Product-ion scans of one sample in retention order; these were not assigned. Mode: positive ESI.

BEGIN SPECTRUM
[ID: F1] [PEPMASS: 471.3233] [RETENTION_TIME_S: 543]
Product m/z|relative abundance
452.3421|100
185.1577|88
469.4261|85
101.0217|82
289.2028|71
249.2222|68
467.8349|68
298.1116|65
307.1151|62
469.3472|53
418.3639|50
END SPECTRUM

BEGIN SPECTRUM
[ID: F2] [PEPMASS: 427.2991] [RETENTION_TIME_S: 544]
Product m/z|relative abundance
427.3011|100
165.0899|12
137.0604|9
117.0907|8
201.1652|6
425.3764|6
168.1433|5
425.2744|4
END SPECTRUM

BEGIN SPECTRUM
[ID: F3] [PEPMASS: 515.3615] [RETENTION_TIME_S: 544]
Product m/z|relative abundance
98.9833|100
256.2627|57
190.9071|41
435.3491|39
513.3386|39
448.3396|37
412.4012|36
456.4004|35
167.0732|32
299.0692|32
117.0899|31
301.2753|31
512.4407|31
428.2738|29
END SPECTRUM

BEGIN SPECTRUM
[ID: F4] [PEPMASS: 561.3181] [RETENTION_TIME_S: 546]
Product m/z|relative abundance
310.3112|100
282.2806|99
281.2954|16
299.3040|13
309.3275|12
327.3374|10
559.3804|10
283.2849|4
311.3112|3
87.0435|2
END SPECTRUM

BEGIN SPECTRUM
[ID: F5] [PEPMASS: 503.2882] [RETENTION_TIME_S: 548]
Product m/z|relative abundance
503.2854|100
501.3417|21
425.3267|10
113.1049|9
141.1656|9
308.0856|8
114.1316|8
219.1707|7
457.2838|7
202.1121|7
357.1835|7
387.0421|7
113.1354|7
217.1954|7
END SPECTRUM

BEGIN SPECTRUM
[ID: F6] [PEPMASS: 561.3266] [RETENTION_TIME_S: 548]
Product m/z|relative abundance
282.2795|100
310.3121|89
299.3042|16
281.2958|11
561.3241|10
559.3790|10
309.3271|10
327.3380|9
283.2841|6
311.3167|4
515.3152|2
87.0450|2
558.3607|2
END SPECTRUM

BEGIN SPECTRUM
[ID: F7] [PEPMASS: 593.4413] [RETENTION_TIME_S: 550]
Product m/z|relative abundance
117.0902|100
186.1263|67
175.1331|59
310.3130|49
291.2168|46
311.3192|32
215.1476|30
311.2892|29
108.0875|28
262.1869|22
360.2586|22
233.1723|19
273.7077|18
187.1281|17
END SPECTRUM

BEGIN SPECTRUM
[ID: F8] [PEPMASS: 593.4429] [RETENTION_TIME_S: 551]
Product m/z|relative abundance
117.0905|100
233.1751|48
215.1471|37
175.1321|36
186.1241|27
291.2181|22
310.3113|18
244.1704|14
101.0957|12
327.3339|11
87.0424|11
283.2656|10
159.1366|9
201.8144|9
END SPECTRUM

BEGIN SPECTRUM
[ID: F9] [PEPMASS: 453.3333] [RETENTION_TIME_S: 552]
Product m/z|relative abundance
453.3319|100
187.0361|62
450.4096|10
188.0415|8
411.3606|6
451.4228|6
173.1370|5
205.0484|5
116.9952|4
255.2324|4
195.1000|4
393.2091|4
451.2119|4
397.2775|3
END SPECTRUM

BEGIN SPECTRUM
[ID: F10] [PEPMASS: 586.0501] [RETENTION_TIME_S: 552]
Product m/z|relative abundance
175.1353|100
117.0907|93
204.1546|30
233.1752|25
87.0424|20
583.5872|19
146.1123|18
558.0082|16
582.5822|15
584.5099|15
137.1058|14
108.0834|14
582.8613|14
280.3076|13
END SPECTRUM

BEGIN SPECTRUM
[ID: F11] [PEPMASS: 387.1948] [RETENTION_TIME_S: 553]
Product m/z|relative abundance
385.2672|100
341.1886|74
105.0435|54
99.0815|50
97.0660|49
385.3434|44
81.0748|43
315.1558|39
165.1729|37
149.1342|33
343.1995|31
283.1432|30
283.2614|30
345.9703|30
END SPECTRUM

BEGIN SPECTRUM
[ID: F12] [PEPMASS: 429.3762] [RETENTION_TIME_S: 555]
Product m/z|relative abundance
427.3065|100
429.3759|67
165.0919|29
167.0732|22
166.0946|11
373.3033|8
309.2187|6
165.0541|6
335.1435|6
427.3815|6
203.1035|6
81.0712|6
111.1099|5
237.1369|5
END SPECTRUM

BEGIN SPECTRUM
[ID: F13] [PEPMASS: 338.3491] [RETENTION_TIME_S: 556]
Product m/z|relative abundance
321.3172|100
303.3096|67
143.1241|49
121.0997|47
111.1171|46
125.1333|46
323.1246|46
305.1812|41
157.0273|39
281.0501|39
149.0973|36
156.1428|34
198.1831|34
304.3029|33
END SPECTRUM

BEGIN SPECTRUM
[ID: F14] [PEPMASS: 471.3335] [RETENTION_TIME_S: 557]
Product m/z|relative abundance
471.3319|100
469.4406|13
453.4155|7
469.3289|7
264.2693|7
469.1683|7
469.2805|7
190.9023|6
469.2068|6
451.3407|6
308.0977|5
118.0780|5
185.1470|5
212.2458|5
END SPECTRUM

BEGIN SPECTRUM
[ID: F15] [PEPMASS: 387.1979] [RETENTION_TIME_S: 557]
Product m/z|relative abundance
387.2015|100
385.2580|18
341.1905|12
237.1460|6
137.1345|4
367.3166|3
327.2682|3
171.0850|3
201.1609|3
339.3529|3
385.3475|3
111.1057|3
368.2768|3
149.0240|3
END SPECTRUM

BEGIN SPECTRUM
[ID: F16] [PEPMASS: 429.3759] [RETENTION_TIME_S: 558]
Product m/z|relative abundance
427.2992|100
429.3771|59
165.0938|37
289.2144|16
95.0820|11
207.1056|11
426.8420|11
165.0602|10
157.1071|10
317.2169|9
85.1034|9
190.9061|9
303.2118|8
137.0862|8
END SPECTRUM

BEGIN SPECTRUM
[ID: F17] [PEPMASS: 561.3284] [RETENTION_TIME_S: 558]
Product m/z|relative abundance
561.3250|100
559.3852|68
310.3123|64
282.2798|59
309.3277|12
515.3137|9
541.4816|8
299.3040|7
559.5148|7
327.3333|7
200.1173|7
206.1392|6
558.3748|6
541.2701|5
END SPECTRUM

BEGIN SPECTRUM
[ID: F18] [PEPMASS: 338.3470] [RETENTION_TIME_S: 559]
Product m/z|relative abundance
321.3115|100
212.2192|47
121.1049|42
240.2433|35
163.1339|32
303.3050|32
135.1184|31
114.0904|27
111.1185|26
282.2759|26
128.1082|25
170.1540|25
123.1149|22
322.3111|22
END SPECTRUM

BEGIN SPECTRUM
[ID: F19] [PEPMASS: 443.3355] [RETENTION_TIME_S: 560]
Product m/z|relative abundance
443.3370|100
399.2404|32
311.2751|13
407.2212|12
107.0858|12
259.2369|12
251.2744|10
283.1566|10
441.3235|10
307.2989|9
369.2206|9
440.4173|9
307.1525|8
439.7888|7
END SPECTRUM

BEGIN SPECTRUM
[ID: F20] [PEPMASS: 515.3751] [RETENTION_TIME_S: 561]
Product m/z|relative abundance
98.9826|100
512.4886|85
84.0451|67
494.4832|64
255.0813|55
513.3456|53
476.4857|51
389.7445|45
97.1026|44
175.1353|44
495.8308|44
133.0875|41
138.0678|40
513.4240|40
END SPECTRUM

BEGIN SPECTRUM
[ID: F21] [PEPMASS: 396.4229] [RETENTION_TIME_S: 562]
Product m/z|relative abundance
396.4207|100
107.0769|6
200.2045|6
353.9574|6
229.2352|5
394.4019|5
84.0432|5
177.1094|5
199.0704|5
221.1254|5
394.3521|5
87.0810|4
147.1196|4
168.0930|4
END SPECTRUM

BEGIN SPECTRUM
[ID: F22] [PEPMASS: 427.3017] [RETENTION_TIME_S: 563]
Product m/z|relative abundance
427.3010|100
165.0929|33
149.0957|19
425.2890|18
163.1163|15
379.3106|9
219.1231|8
85.0985|8
207.1428|7
317.0893|7
364.1073|7
369.1237|7
176.0627|6
179.1012|6
END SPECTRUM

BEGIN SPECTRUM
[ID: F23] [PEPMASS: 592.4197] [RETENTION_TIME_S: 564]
Product m/z|relative abundance
576.5667|100
592.4239|96
310.3124|79
236.2357|50
264.2720|31
186.1248|25
327.3344|25
590.4414|24
589.3512|21
589.4187|21
283.2616|18
87.0398|17
284.2737|17
309.3222|16
END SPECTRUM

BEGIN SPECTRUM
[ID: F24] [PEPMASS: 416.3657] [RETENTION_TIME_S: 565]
Product m/z|relative abundance
416.3643|100
151.0750|63
191.1087|16
150.0687|9
152.0794|8
119.0850|4
177.0900|4
205.1244|3
164.0820|3
397.3448|2
99.0876|2
149.0991|2
179.1071|2
127.1481|1
END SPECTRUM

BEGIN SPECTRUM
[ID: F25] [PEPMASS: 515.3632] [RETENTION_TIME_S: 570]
Product m/z|relative abundance
512.5123|100
87.0429|62
417.1515|60
448.3192|44
85.1035|43
84.0466|39
100.0756|39
199.1243|39
133.0885|35
384.2617|33
429.4504|33
471.2456|33
494.4979|33
116.9953|32
END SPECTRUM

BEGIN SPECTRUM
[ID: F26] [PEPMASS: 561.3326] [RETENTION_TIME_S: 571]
Product m/z|relative abundance
559.3810|100
310.3095|46
282.2783|36
264.2711|20
283.2658|20
457.2762|17
559.5181|13
327.3388|12
281.2894|10
544.5268|9
558.3671|8
515.3204|8
190.9110|7
537.3724|7
END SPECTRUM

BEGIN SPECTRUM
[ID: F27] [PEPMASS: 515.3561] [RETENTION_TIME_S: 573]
Product m/z|relative abundance
515.3557|100
512.4277|13
98.9833|11
84.0416|9
264.2691|9
87.0433|8
139.1476|8
100.0741|7
435.3606|7
231.0848|6
266.2789|6
131.0887|6
190.9060|6
512.5078|6
END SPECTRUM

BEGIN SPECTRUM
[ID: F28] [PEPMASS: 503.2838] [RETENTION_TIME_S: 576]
Product m/z|relative abundance
503.2832|100
501.3358|19
457.2883|18
500.4461|11
416.7292|10
501.4502|10
212.7576|8
189.1669|7
458.2799|7
456.8147|6
109.1039|6
165.1655|6
418.2951|6
437.1932|6
END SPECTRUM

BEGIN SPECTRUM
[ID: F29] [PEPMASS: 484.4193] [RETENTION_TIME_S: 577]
Product m/z|relative abundance
484.4140|100
482.4399|30
218.1192|15
481.5231|10
482.5347|9
256.2643|7
427.3882|7
219.1259|5
303.3471|5
349.2016|5
467.4206|5
82.9429|5
481.3396|5
100.1086|5
END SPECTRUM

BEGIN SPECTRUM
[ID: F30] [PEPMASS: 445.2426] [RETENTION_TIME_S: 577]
Product m/z|relative abundance
445.2405|100
443.3343|41
443.2991|23
399.2411|17
149.0311|7
175.1347|6
186.1243|6
273.2950|6
443.4482|6
443.2618|6
426.2858|5
231.1791|5
123.1197|5
214.1637|5
END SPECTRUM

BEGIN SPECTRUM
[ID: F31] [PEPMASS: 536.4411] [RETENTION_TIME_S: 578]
Product m/z|relative abundance
536.4398|100
282.2774|88
444.3756|41
87.0456|20
123.1182|19
445.3779|19
137.1356|17
299.3078|16
119.0885|16
157.1038|14
133.1051|14
534.4192|14
131.0865|13
281.2980|12
END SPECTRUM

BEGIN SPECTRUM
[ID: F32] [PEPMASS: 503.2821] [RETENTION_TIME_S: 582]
Product m/z|relative abundance
503.2829|100
115.0772|10
501.3627|9
500.4088|7
180.0960|6
400.2476|6
125.0641|6
156.0858|5
429.3813|5
500.3640|5
256.9417|5
261.2175|5
328.2141|5
115.9653|4
END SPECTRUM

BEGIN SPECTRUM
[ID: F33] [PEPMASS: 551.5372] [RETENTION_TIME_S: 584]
Product m/z|relative abundance
85.1039|100
534.5395|94
548.4045|75
265.2458|70
533.5309|67
505.4247|59
534.8388|59
127.1120|56
123.9977|52
125.1345|52
156.1774|51
87.0446|48
282.2516|48
548.8903|48
END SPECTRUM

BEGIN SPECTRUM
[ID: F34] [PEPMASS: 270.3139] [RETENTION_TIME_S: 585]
Product m/z|relative abundance
270.3177|100
88.0787|9
226.2510|8
111.1213|7
225.0368|7
230.2408|6
268.2663|4
END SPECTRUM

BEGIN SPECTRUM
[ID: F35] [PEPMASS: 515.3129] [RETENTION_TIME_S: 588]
Product m/z|relative abundance
469.3207|100
89.0583|78
98.9861|73
513.3552|63
379.0562|59
437.1642|59
256.2675|56
512.4690|56
411.2803|54
445.2438|54
512.5062|51
191.9022|46
328.1303|46
405.7265|46
END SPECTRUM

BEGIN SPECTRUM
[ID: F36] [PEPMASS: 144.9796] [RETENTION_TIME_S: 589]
Product m/z|relative abundance
121.9656|100
144.9817|37
131.9600|10
123.9680|5
END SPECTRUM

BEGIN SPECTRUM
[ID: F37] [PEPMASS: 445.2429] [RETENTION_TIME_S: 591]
Product m/z|relative abundance
445.2425|100
443.3356|46
399.2388|13
107.9649|8
231.1162|7
157.1247|6
443.0996|6
399.1838|5
399.1317|5
293.1054|4
283.1484|4
341.3353|4
188.1387|4
425.3788|4
END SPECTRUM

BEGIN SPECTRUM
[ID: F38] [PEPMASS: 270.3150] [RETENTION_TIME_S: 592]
Product m/z|relative abundance
270.3180|100
83.0874|9
163.1114|6
END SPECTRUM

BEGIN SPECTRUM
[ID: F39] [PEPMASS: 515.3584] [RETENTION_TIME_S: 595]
Product m/z|relative abundance
515.3524|100
149.1356|7
246.2445|7
229.2144|6
118.0857|5
270.8037|5
512.3668|4
400.4121|4
427.2497|4
479.2374|4
207.0352|4
283.2618|4
513.3365|4
345.9311|3
END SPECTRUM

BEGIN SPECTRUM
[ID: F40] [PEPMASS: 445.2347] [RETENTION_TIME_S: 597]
Product m/z|relative abundance
443.3317|100
443.2910|26
341.1926|19
135.1054|18
399.2372|18
254.1871|14
117.0870|13
400.2374|12
84.0509|11
399.8545|11
431.0874|11
442.3312|11
185.0961|11
91.0560|11
END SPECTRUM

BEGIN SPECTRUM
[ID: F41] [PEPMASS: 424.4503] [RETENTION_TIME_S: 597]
Product m/z|relative abundance
424.4470|100
200.2029|15
422.0439|7
135.1160|7
292.3025|6
303.1556|6
240.1539|5
147.1194|5
422.3159|5
323.1868|4
253.1274|4
407.3335|4
END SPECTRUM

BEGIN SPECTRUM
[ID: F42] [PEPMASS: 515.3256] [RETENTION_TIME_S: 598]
Product m/z|relative abundance
512.5093|100
513.3134|65
256.2620|41
345.8584|39
285.0080|36
98.9824|32
290.8271|32
330.9641|32
453.3864|32
496.2884|30
470.3195|28
411.2837|27
290.7977|26
469.3297|26
END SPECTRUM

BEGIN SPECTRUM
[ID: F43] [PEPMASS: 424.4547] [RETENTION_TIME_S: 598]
Product m/z|relative abundance
424.4507|100
172.1714|5
157.1243|4
380.3087|4
133.0947|4
240.2748|4
329.0103|4
379.3119|3
81.0695|3
200.2009|3
403.9987|3
294.2187|3
378.3314|3
336.2402|2
END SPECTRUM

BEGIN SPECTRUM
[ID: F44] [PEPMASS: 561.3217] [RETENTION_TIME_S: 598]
Product m/z|relative abundance
561.3238|100
559.3810|75
515.3176|10
264.2733|10
282.2862|8
559.5112|7
516.3253|5
518.3391|5
546.5439|4
386.9055|4
469.3172|4
375.9276|4
220.1367|4
518.3765|4
END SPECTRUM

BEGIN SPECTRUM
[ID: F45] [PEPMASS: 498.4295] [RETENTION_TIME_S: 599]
Product m/z|relative abundance
498.4313|100
98.9838|13
203.1255|13
88.0447|11
496.8254|10
495.5789|10
267.1727|9
171.0133|9
233.1474|8
119.0848|8
87.0437|8
359.1113|8
190.0983|7
230.1498|7
END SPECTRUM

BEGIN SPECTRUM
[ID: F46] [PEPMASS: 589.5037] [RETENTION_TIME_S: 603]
Product m/z|relative abundance
587.5486|100
587.4139|35
305.2465|32
293.2814|29
215.1458|22
310.2871|21
543.3441|18
167.0565|18
562.5829|18
311.2924|17
543.4055|17
289.9424|13
307.2627|13
586.4052|13
END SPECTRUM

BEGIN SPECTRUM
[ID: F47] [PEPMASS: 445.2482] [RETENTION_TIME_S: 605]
Product m/z|relative abundance
443.3299|100
399.2382|38
301.2091|19
443.2771|16
267.2788|14
441.3973|14
195.1217|14
404.9536|14
329.2321|12
353.2274|9
386.0560|9
END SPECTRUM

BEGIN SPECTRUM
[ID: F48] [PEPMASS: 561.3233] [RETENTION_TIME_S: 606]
Product m/z|relative abundance
561.3282|100
559.3854|67
310.3160|11
282.2791|8
559.5228|8
457.2745|7
183.0672|5
515.3148|4
99.0867|4
333.9995|4
160.1118|3
157.1256|3
559.2296|3
89.0594|3
END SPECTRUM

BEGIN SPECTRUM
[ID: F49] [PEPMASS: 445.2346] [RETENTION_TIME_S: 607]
Product m/z|relative abundance
443.3339|100
443.3012|36
399.2519|20
275.8896|16
341.1891|16
253.2436|10
399.2148|10
281.1808|9
442.4082|9
116.0769|8
267.2142|8
443.4236|7
END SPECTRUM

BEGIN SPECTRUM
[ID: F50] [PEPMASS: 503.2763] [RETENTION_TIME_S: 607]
Product m/z|relative abundance
503.2816|100
457.2866|10
501.3202|9
478.7305|5
493.6642|5
88.0467|4
437.1819|4
87.0454|4
434.9839|4
460.2807|3
243.8403|3
458.2773|3
294.3158|3
302.2825|3
END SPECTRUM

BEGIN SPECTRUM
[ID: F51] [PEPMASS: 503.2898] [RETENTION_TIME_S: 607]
Product m/z|relative abundance
503.2837|100
501.3708|11
457.2770|9
501.3302|8
165.0915|7
482.9757|6
157.9874|5
400.2268|5
427.1873|5
483.3129|4
501.5213|4
227.0910|4
501.2639|4
399.2428|4
END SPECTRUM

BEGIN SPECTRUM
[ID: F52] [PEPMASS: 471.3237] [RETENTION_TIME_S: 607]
Product m/z|relative abundance
471.3270|100
468.4161|29
427.2650|10
469.4357|9
469.5395|8
408.2414|8
155.0133|7
229.2189|7
336.8117|6
236.0321|5
409.1463|5
END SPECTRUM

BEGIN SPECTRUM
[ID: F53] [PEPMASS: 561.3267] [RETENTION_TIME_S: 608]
Product m/z|relative abundance
561.3243|100
559.3793|64
559.5196|17
282.2801|12
264.2685|11
515.3216|11
558.4230|6
465.2300|5
299.3159|4
559.2634|4
513.3460|4
87.0419|4
124.0900|4
437.2242|4
END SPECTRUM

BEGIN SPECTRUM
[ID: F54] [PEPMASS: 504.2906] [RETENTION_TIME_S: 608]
Product m/z|relative abundance
504.2885|100
457.2757|43
502.3295|16
502.4373|16
387.2048|13
283.2413|11
143.0321|9
457.9683|9
291.1744|8
496.3863|7
386.2191|7
417.3847|7
501.4127|7
502.4824|7
END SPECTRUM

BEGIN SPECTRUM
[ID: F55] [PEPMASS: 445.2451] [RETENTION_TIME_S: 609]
Product m/z|relative abundance
445.2447|100
443.3353|28
399.2359|20
110.0360|9
366.1235|5
323.2740|4
400.9883|4
190.1701|4
293.1608|4
417.1981|4
END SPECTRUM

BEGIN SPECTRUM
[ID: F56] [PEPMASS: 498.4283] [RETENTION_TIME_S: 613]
Product m/z|relative abundance
498.4349|100
232.1345|14
233.1415|13
496.3174|10
87.0431|9
495.5489|8
414.2954|8
495.8538|7
176.0512|7
393.2845|6
204.0986|6
495.3046|6
277.0561|5
387.3263|5
END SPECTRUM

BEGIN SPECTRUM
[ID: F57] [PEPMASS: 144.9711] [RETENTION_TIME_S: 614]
Product m/z|relative abundance
121.9663|100
131.9626|14
122.9678|3
123.9622|3
98.9551|2
103.9567|2
END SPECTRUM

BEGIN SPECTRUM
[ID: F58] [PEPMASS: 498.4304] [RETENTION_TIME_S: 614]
Product m/z|relative abundance
498.4308|100
232.1360|39
496.8440|18
234.1580|12
441.1413|11
90.9763|9
495.5651|9
161.1189|8
449.2240|7
262.1492|7
435.9782|7
217.1107|6
204.1072|6
220.9292|6
END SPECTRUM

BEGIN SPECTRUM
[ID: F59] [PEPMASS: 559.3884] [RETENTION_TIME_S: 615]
Product m/z|relative abundance
559.3813|100
87.0440|16
557.3705|13
183.0654|8
515.3180|8
556.3914|7
547.1690|7
393.9785|6
515.7039|6
117.0893|6
291.2150|6
368.7455|6
457.2759|6
516.3246|6
END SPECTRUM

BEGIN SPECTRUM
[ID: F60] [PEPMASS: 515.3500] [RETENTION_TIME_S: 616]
Product m/z|relative abundance
515.3551|100
233.0857|6
311.1840|6
283.2564|5
488.8459|5
512.5388|4
185.9463|4
218.9138|4
381.1995|4
508.2860|4
471.3229|4
304.9777|3
176.9576|3
412.2787|3
END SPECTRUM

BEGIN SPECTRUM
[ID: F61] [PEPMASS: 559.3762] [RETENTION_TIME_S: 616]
Product m/z|relative abundance
515.3266|100
556.3662|89
516.3233|60
151.1438|52
557.4955|51
445.9556|40
87.0429|38
557.3756|34
364.7339|33
556.4135|33
517.3216|30
411.2841|28
435.0305|27
556.4741|27
END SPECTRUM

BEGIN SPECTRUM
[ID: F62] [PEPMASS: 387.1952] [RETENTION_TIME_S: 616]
Product m/z|relative abundance
387.2003|100
385.2598|11
166.8164|11
342.1982|9
385.2980|7
86.9459|7
261.2607|7
361.7318|7
294.9710|6
158.1912|6
339.3436|6
341.1929|5
383.1374|5
177.1125|5
END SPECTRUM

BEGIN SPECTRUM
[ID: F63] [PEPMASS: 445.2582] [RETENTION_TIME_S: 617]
Product m/z|relative abundance
399.2310|100
443.3376|86
443.2625|43
443.2978|36
341.2003|21
187.1486|18
188.1537|18
125.0236|17
289.2173|16
193.0476|14
242.2877|14
245.1221|12
290.1472|12
400.2316|12
END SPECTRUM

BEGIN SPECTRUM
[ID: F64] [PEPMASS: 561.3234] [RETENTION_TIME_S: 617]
Product m/z|relative abundance
561.3234|100
559.3848|85
559.5203|19
310.3131|14
515.3242|13
558.3936|7
309.3217|6
516.3149|6
263.0161|5
191.1617|5
559.2736|5
97.1009|4
115.0748|4
179.1465|4
END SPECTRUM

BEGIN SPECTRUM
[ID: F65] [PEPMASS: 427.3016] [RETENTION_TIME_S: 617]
Product m/z|relative abundance
427.3048|100
121.1068|11
186.9961|10
190.9040|9
90.9777|8
368.4312|8
425.3250|8
86.1057|7
405.9667|7
425.1979|7
359.2017|7
362.1670|7
327.1971|6
147.0265|6
END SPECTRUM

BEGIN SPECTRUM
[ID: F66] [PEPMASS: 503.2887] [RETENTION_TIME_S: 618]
Product m/z|relative abundance
503.2816|100
501.3323|12
357.1885|7
458.2744|7
500.4311|7
461.0350|5
478.3139|4
303.2891|4
454.4287|4
457.2680|4
230.2516|4
282.1490|4
398.2774|4
486.3581|3
END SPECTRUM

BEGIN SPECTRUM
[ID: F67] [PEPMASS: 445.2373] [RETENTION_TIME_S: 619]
Product m/z|relative abundance
445.2415|100
443.3325|30
107.9661|9
443.2929|9
282.2970|7
263.1835|7
137.0587|6
399.2430|6
341.1918|5
353.2308|4
443.2317|3
428.3668|3
111.1158|3
443.1514|3
END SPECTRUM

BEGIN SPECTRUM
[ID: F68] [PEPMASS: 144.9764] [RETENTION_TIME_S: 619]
Product m/z|relative abundance
121.9661|100
131.9638|12
123.9652|3
122.9655|2
104.9541|2
END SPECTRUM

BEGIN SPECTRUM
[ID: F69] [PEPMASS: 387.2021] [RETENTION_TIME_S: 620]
Product m/z|relative abundance
387.2000|100
341.1942|39
385.2519|19
341.0713|9
385.1996|8
190.9014|6
110.9527|6
295.1912|6
339.3463|4
385.2876|4
371.2225|4
END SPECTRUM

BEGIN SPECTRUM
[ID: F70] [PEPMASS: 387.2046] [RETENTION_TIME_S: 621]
Product m/z|relative abundance
385.2519|100
341.1967|80
149.1413|54
342.2029|46
112.1199|44
339.3558|44
339.9109|42
147.1130|39
251.0545|37
385.2881|31
END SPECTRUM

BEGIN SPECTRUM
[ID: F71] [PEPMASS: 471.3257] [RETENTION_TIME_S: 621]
Product m/z|relative abundance
471.3272|100
230.1564|10
133.0848|9
408.9820|9
98.9839|8
354.2095|8
420.7745|8
171.1142|7
405.2627|7
469.3288|7
163.1486|6
469.4291|6
164.9386|6
468.3161|6
END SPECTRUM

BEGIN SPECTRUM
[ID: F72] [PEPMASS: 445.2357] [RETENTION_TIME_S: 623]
Product m/z|relative abundance
443.3374|100
390.7131|30
399.2450|28
277.1312|14
276.0708|14
199.0599|13
389.7062|12
354.6808|11
248.0907|10
353.6519|10
385.1626|9
251.0246|8
402.1676|8
443.4054|8
END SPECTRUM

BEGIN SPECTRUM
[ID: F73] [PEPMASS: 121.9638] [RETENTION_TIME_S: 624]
Product m/z|relative abundance
121.9663|100
105.0678|8
103.9553|5
END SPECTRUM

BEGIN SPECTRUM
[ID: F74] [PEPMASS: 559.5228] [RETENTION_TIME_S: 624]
Product m/z|relative abundance
559.5194|100
87.0454|32
557.4000|17
266.1033|15
411.2848|13
225.1884|13
173.1338|11
556.3860|11
171.1324|11
457.2681|11
557.3716|11
399.2319|10
99.0809|10
206.1613|10
END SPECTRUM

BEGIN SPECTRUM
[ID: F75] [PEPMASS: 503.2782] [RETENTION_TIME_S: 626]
Product m/z|relative abundance
503.2827|100
501.3405|15
501.3768|8
83.0911|6
457.2768|6
437.9950|5
437.1896|4
500.4683|4
133.9833|3
405.2126|3
332.0980|3
501.5175|3
298.8600|3
399.2317|2
END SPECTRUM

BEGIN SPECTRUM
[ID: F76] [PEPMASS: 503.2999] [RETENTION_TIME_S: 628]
Product m/z|relative abundance
501.3408|100
501.3784|84
501.3029|49
457.2758|46
375.9852|45
501.2421|45
289.0009|43
147.0542|41
303.9957|41
302.2784|39
387.2435|39
437.9889|39
471.7547|39
119.0883|38
END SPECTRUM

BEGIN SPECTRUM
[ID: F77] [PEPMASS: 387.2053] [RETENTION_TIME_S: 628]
Product m/z|relative abundance
387.2017|100
385.2563|33
341.1929|7
225.1017|4
384.8310|4
321.2372|4
187.1539|4
367.3458|3
369.3892|3
385.2044|3
342.1914|3
361.7871|3
228.7422|3
283.1577|3
END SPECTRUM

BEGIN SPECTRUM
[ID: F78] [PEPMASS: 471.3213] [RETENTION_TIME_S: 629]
Product m/z|relative abundance
190.9287|100
453.1041|88
451.3374|79
387.2321|74
469.4429|74
415.2857|64
321.1371|55
297.1930|52
432.2472|52
411.1724|45
468.5397|45
209.0099|43
277.7967|43
403.1976|43
END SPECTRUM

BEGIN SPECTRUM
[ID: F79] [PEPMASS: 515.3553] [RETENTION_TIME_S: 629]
Product m/z|relative abundance
515.3566|100
469.3127|10
358.2197|6
281.2923|6
124.0861|5
472.9687|5
427.2543|5
454.9760|5
379.1836|4
257.2506|4
406.2400|4
311.3000|4
378.0907|4
513.7651|4
END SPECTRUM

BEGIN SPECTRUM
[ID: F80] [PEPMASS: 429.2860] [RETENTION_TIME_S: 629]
Product m/z|relative abundance
427.3031|100
429.2846|64
243.1202|9
99.0812|8
221.1090|8
134.9670|8
309.1329|8
427.4030|6
236.2194|6
165.0924|6
427.2672|6
363.9591|5
END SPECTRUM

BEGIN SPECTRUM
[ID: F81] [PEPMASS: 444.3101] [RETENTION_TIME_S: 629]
Product m/z|relative abundance
444.3147|100
399.2335|75
283.2616|42
341.1980|37
277.0565|35
123.1187|33
311.1993|30
146.9688|29
339.1134|29
400.2451|29
183.0690|28
229.0524|28
441.3711|22
81.0298|20
END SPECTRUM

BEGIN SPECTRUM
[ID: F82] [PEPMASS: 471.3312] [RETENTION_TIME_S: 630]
Product m/z|relative abundance
471.3316|100
468.4290|7
315.0193|6
371.4325|6
442.0132|5
443.3375|5
281.1733|5
335.1956|4
427.2628|4
469.2047|4
387.2212|4
END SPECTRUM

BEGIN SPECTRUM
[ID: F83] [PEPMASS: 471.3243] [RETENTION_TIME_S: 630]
Product m/z|relative abundance
471.3292|100
246.9483|12
142.9491|11
285.0641|10
237.9952|9
171.0181|9
401.0122|9
207.1820|8
468.3271|7
426.1769|6
277.2431|6
296.9531|6
133.0890|5
379.1188|5
END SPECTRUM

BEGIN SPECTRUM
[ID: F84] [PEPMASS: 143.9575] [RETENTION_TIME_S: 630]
Product m/z|relative abundance
121.9659|100
131.9615|15
117.9766|4
115.9651|3
121.9349|3
127.0742|2
END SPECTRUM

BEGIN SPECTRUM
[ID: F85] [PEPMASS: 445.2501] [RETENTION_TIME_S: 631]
Product m/z|relative abundance
445.2445|100
443.2965|26
399.2323|12
311.2958|12
443.2491|10
284.2613|7
443.3552|7
443.0159|6
180.9765|6
283.2587|6
429.2196|6
103.0730|5
160.9852|5
361.0172|5
END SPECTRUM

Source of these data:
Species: Homo sapiens
Mass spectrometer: maXis impact HD
Method: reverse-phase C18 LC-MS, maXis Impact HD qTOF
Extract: 90% ethanol-water
Material: stool (fecal swab)
Project: American Gut Phase 1 - Metabolomics
